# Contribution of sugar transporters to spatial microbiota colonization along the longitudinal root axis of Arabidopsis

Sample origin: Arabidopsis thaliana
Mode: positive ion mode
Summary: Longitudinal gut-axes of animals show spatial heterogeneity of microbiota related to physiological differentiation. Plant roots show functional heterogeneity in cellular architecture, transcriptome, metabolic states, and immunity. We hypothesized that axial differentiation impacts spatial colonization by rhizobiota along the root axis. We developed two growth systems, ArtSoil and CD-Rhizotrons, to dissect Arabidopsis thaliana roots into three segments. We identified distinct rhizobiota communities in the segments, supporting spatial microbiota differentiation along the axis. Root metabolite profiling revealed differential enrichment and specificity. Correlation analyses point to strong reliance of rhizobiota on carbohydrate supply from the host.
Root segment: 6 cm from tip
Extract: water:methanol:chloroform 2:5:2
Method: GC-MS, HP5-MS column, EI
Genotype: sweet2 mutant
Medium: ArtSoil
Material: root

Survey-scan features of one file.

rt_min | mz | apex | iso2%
23.93 | 181.1 | 4.1e3 | -
23.93 | 139.1 | 4.0e3 | -
23.93 | 128.1 | 3.8e3 | -
23.93 | 367.3 | 3.6e3 | -
23.93 | 178.1 | 3.1e3 | -
23.93 | 142.0 | 3.1e3 | -
23.93 | 80.0 | 2.6e3 | -
23.93 | 248.2 | 2.5e3 | -
23.93 | 232.1 | 2.5e3 | -
23.93 | 315.2 | 2.4e3 | -
23.93 | 168.0 | 2.3e3 | -
23.93 | 485.4 | 2.0e3 | -
23.93 | 61.0 | 1.8e3 | -
23.93 | 197.1 | 6.1e3 | -
23.93 | 221.1 | 6.0e3 | -
23.93 | 101.0 | 3.5e3 | -
23.93 | 188.1 | 2.3e3 | -
23.93 | 251.0 | 2.2e3 | -
23.93 | 138.1 | 2.0e3 | -
23.93 | 222.1 | 1.9e3 | -
23.93 | 370.3 | 1.7e3 | -
23.93 | 484.4 | 3.0e3 | -
23.93 | 211.1 | 2.3e3 | -
23.93 | 98.1 | 2.3e3 | -
23.93 | 126.0 | 1.9e3 | -
23.93 | 285.1 | 1.7e3 | -
24.19 | 125.0 | 1.7e3 | -
24.37 | 221.1 | 6.5e3 | -
24.37 | 222.0 | 2.0e3 | -
24.38 | 295.1 | 2.5e3 | -
24.38 | 97.1 | 2.3e3 | -
24.42 | 430.1 | 2.0e3 | -
24.45 | 133.9 | 1.8e3 | -
24.58 | 97.0 | 2.8e3 | -
24.67 | 145.0 | 1.7e3 | -
24.67 | 279.0 | 1.8e3 | -
24.67 | 257.0 | 1.6e3 | -
24.68 | 341.0 | 1.1e4 | -
24.68 | 295.1 | 1.0e4 | 19
24.68 | 503.1 | 5.8e3 | -
24.68 | 129.0 | 5.2e3 | -
24.68 | 271.1 | 3.9e3 | -
24.68 | 415.0 | 3.4e3 | -
24.68 | 206.1 | 2.4e3 | -
24.68 | 325.0 | 2.3e3 | -
24.68 | 319.1 | 2.1e3 | -
24.68 | 370.1 | 2.0e3 | -
24.68 | 371.1 | 1.7e3 | -
24.68 | 266.0 | 1.6e3 | -
24.68 | 169.0 | 3.9e3 | -
24.68 | 401.0 | 2.8e3 | -
24.68 | 219.1 | 2.7e3 | -
24.68 | 267.9 | 2.2e3 | -
24.68 | 505.1 | 2.0e3 | -
24.68 | 189.0 | 1.9e3 | -
24.68 | 339.0 | 1.6e3 | -
24.68 | 204.1 | 1.0e4 | -
24.68 | 431.1 | 5.3e3 | -
24.68 | 437.2 | 5.2e3 | 25
24.68 | 369.1 | 4.8e3 | -
24.69 | 218.1 | 4.7e3 | -
24.69 | 205.0 | 4.5e3 | -
24.69 | 451.2 | 3.2e3 | -
24.69 | 504.1 | 3.1e3 | -
24.69 | 130.0 | 1.6e3 | -
24.69 | 452.2 | 1.6e3 | -
24.69 | 243.1 | 2.8e3 | -
24.69 | 156.9 | 1.6e3 | -
24.72 | 156.2 | 1.6e3 | -
24.94 | 85.0 | 2.6e3 | -
24.95 | 179.0 | 4.1e3 | -
24.95 | 236.0 | 3.4e3 | -
24.95 | 237.0 | 1.7e3 | -
24.95 | 219.1 | 4.4e3 | -
24.96 | 488.3 | 2.0e3 | -
24.96 | 238.0 | 1.9e3 | -
25.16 | 133.9 | 1.6e3 | -
25.19 | 97.0 | 2.2e3 | -
25.27 | 96.9 | 2.2e3 | -
25.46 | 129.0 | 3.6e3 | -
25.74 | 97.0 | 2.2e3 | -
25.81 | 156.0 | 1.8e3 | -
25.84 | 401.0 | 2.3e3 | -
25.84 | 505.1 | 1.7e3 | -
25.84 | 430.1 | 5.1e3 | -
25.84 | 504.1 | 2.2e3 | -
25.84 | 431.1 | 4.1e3 | -
25.84 | 503.1 | 4.0e3 | -
25.84 | 369.1 | 3.9e3 | 29
25.84 | 296.0 | 2.6e3 | -
25.85 | 295.1 | 7.0e3 | -
25.85 | 429.1 | 1.2e4 | -
25.85 | 324.9 | 2.2e3 | -
25.85 | 297.0 | 1.7e3 | -
25.85 | 415.0 | 2.2e3 | -
25.93 | 316.2 | 6.1e3 | -
25.94 | 175.1 | 3.3e3 | -
26.20 | 156.0 | 1.5e3 | -
26.49 | 156.0 | 1.7e3 | -
26.69 | 183.1 | 2.1e3 | -
